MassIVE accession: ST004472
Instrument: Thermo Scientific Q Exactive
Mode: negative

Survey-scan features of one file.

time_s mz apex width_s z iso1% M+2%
166 601.409 3.4e5 2 - - -
166 504.209 3.0e5 3 - - -
166 483.332 2.8e5 4 - - -
166 71.013 2.7e5 6 - - -
166 370.170 2.5e5 2 - - -
166 222.059 1.1e5 7 - - -
166 94.083 8.5e4 2 - - -
166 770.505 6.8e5 8 - - -
166 325.183 5.5e5 5 - - -
166 269.248 5.4e5 5 - - -
166 167.034 4.3e5 3 - - -
166 585.509 4.1e5 5 - - -
166 315.253 3.7e5 5 - - -
166 164.035 3.1e5 4 - - -
166 357.206 3.1e5 3 - - -
166 285.206 2.4e5 6 - - -
166 841.500 1.5e5 7 - - -
166 312.128 1.4e5 5 - - -
166 99.926 1.2e5 8 - - -
166 311.295 5.2e5 5 - - -
166 418.056 5.0e5 2 - - -
166 450.206 4.2e5 5 - - -
166 480.307 4.0e5 4 - - -
166 509.347 3.2e5 5 - - -
166 349.086 3.0e5 5 - - -
166 100.933 1.6e5 6 - - -
166 263.012 1.3e5 4 - - -
166 120.016 1.0e5 2 - - -
166 217.042 6.4e5 5 - - -
166 283.112 5.0e5 4 - - -
166 93.034 4.0e5 8 - - -
166 261.070 3.1e5 2 - - -
166 479.300 3.0e5 5 - - -
166 279.029 2.9e5 5 - - -
167 773.532 5.3e5 6 1 65 -
167 110.938 3.6e5 4 - - -
167 288.619 3.6e5 3 - - -
167 468.159 3.2e5 5 - - -
167 330.138 3.0e5 5 - - -
167 97.450 2.8e5 3 - - -
167 229.007 9.6e4 2 - - -
167 503.207 6.8e5 4 - - -
167 547.294 6.5e5 6 - - -
167 556.330 5.4e5 5 - - -
167 555.317 4.7e5 4 - - -
167 465.302 3.3e5 5 - - -
167 280.236 2.8e5 4 - - -
167 481.316 2.6e5 3 - - -
167 240.063 2.0e5 3 - - -
167 195.138 1.5e5 6 - - -
167 77.933 1.1e5 5 - - -
167 259.119 8.8e4 3 - - -
167 771.510 6.0e5 9 1 52 -
167 223.133 5.8e5 5 - - -
167 412.343 5.3e5 5 - - -
167 747.517 5.0e5 7 1 63 -
167 393.300 3.9e5 4 - - -
167 110.024 3.8e5 2 - - -
167 283.155 3.4e5 10 - - -
167 409.254 2.9e5 2 - - -
167 751.459 2.7e5 2 - - -
167 459.368 2.6e5 4 - - -
167 181.017 2.5e5 3 - - -
167 797.532 2.4e5 3 - - -
167 139.076 1.3e5 2 - - -
167 333.206 1.1e5 5 - - -
167 238.017 9.5e4 2 - - -
168 183.066 5.6e5 5 - - -
168 407.257 5.2e5 4 - - -
168 202.035 5.1e5 5 - - -
168 577.374 4.0e5 3 1 55 -
168 283.414 3.7e5 2 - - -
168 519.201 3.6e5 4 - - -
168 351.217 3.2e5 2 - - -
168 495.331 2.8e5 6 - - -
168 591.350 2.6e5 2 - - -
168 335.222 2.5e5 3 - - -
168 352.320 2.4e5 5 - - -
168 419.210 2.3e5 5 - - -
168 365.468 2.1e5 2 - - -
168 116.920 1.3e5 2 - - -
168 140.986 1.1e5 2 - - -
168 259.112 8.7e4 2 - - -
168 96.045 6.3e5 8 - - -
168 479.338 5.3e5 7 - - -
168 412.197 2.6e5 5 - - -
168 391.543 2.4e5 3 - - -
168 137.986 2.3e5 4 - - -
168 359.206 2.3e5 2 - - -
168 123.045 2.0e5 2 - - -
168 99.925 1.1e5 2 - - -
168 113.024 1.0e5 11 - - -
168 129.092 6.5e5 6 - - -
168 130.944 5.0e5 7 - - -
168 108.021 2.7e5 5 - - -
168 219.102 9.4e4 4 - - -
168 213.113 8.3e4 2 - - -
169 85.029 4.2e5 5 - - -
169 298.246 3.4e5 3 - - -
169 271.075 3.1e5 2 - - -
169 470.728 2.6e5 4 - - -
169 171.056 2.5e5 4 - - -
169 241.217 2.2e5 3 - - -
169 102.027 2.0e5 2 - - -
169 84.009 8.9e4 2 - - -
169 255.044 3.0e5 3 - - -
169 87.045 2.4e5 3 - - -
169 277.155 4.9e5 5 - - -
169 827.399 4.7e5 3 1 57 -
169 451.169 3.8e5 3 - - -
169 153.981 3.7e5 9 - - -
169 803.493 3.6e5 4 - - -
169 145.050 3.5e5 6 - - -
169 831.523 1.9e5 2 - - -
170 390.054 6.4e5 3 - - -
170 260.034 3.7e5 4 - - -
170 188.035 3.0e5 4 - - -
170 462.231 3.0e5 4 - - -
170 472.893 2.9e5 5 - - -
170 250.019 1.8e5 4 - - -
170 817.500 1.7e5 2 - - -
170 201.113 1.6e5 7 - - -
170 476.190 1.5e5 3 - - -
170 478.226 6.7e5 3 - - -
170 333.228 6.4e5 6 - - -
170 175.024 4.1e5 4 - - -
170 429.195 3.5e5 3 - - -
170 110.939 3.3e5 4 - - -
170 76.970 2.6e5 7 - - -
170 419.243 1.6e5 7 - - -
170 119.050 1.5e5 6 - - -
170 540.298 8.7e4 3 - - -
170 457.185 5.1e5 4 - - -
170 490.263 4.9e5 4 - - -
170 448.216 3.2e5 4 1 43 -
170 472.884 3.1e5 5 - - -
170 492.278 2.7e5 4 - - -
170 971.503 2.2e5 2 - - -
170 640.402 2.1e5 5 - - -
170 264.625 2.0e5 6 - - -
170 347.243 1.8e5 3 - - -
170 202.050 1.7e5 2 - - -
170 447.062 2.7e5 7 - - -
170 460.216 2.6e5 9 - - -
170 133.065 2.5e5 5 - - -
170 949.518 2.3e5 2 - - -
170 149.060 2.2e5 7 - - -
170 116.050 1.8e5 3 - - -
170 80.965 1.7e5 8 - - -
170 973.515 1.4e5 2 - - -
170 531.298 1.4e5 2 - - -
170 197.118 1.2e5 10 - - -
170 360.169 1.2e5 2 - - -
170 375.050 8.2e4 2 - - -
171 119.976 5.5e5 9 - - -
171 461.347 5.5e5 5 1 25 -
171 345.087 4.5e5 9 - - -
171 299.259 4.2e5 5 1 17 -
171 227.128 3.7e5 6 - - -
171 464.246 2.8e5 3 - - -
171 230.996 2.8e5 4 - - -
171 274.002 2.5e5 3 - - -
171 479.229 2.3e5 3 - - -
171 428.337 2.1e5 7 - - -
171 344.172 1.8e5 1 - - -
171 804.497 1.7e5 4 - - -
171 269.118 1.4e5 3 - - -
171 313.119 5.3e5 7 - - -
171 668.350 4.3e5 5 2 83 -
171 137.986 4.1e5 5 - - -
171 459.201 4.1e5 7 - - -
171 79.957 3.4e5 3 - - -
171 373.296 3.3e5 3 - - -
171 111.014 3.0e5 8 - - -
171 88.012 2.6e5 6 - - -
171 926.471 2.3e5 3 - - -
171 542.314 2.3e5 2 - - -
171 951.532 1.8e5 3 - - -
171 887.418 1.7e5 2 - - -
171 282.252 1.7e5 3 - - -
171 97.029 1.4e5 4 - - -
171 132.045 1.4e5 3 - - -
171 283.079 1.4e5 1 - - -
171 215.165 8.4e4 5 - - -
171 120.016 8.2e4 5 - - -
171 265.074 5.0e5 41 - - -
171 445.317 3.3e5 6 - - -
171 445.185 2.8e5 4 - - -
171 947.503 2.2e5 2 - - -
171 301.144 1.8e5 5 - - -
171 165.055 1.7e5 6 - - -
171 430.354 1.5e5 4 - - -
171 249.149 1.4e5 1 - - -
171 501.213 1.4e5 3 - - -
171 247.133 1.4e5 1 - - -
171 495.119 1.3e5 2 - - -
171 311.186 1.3e5 2 - - -
171 594.239 1.3e5 2 - - -
171 463.233 1.2e5 2 - - -
172 417.588 6.3e5 2 - - -
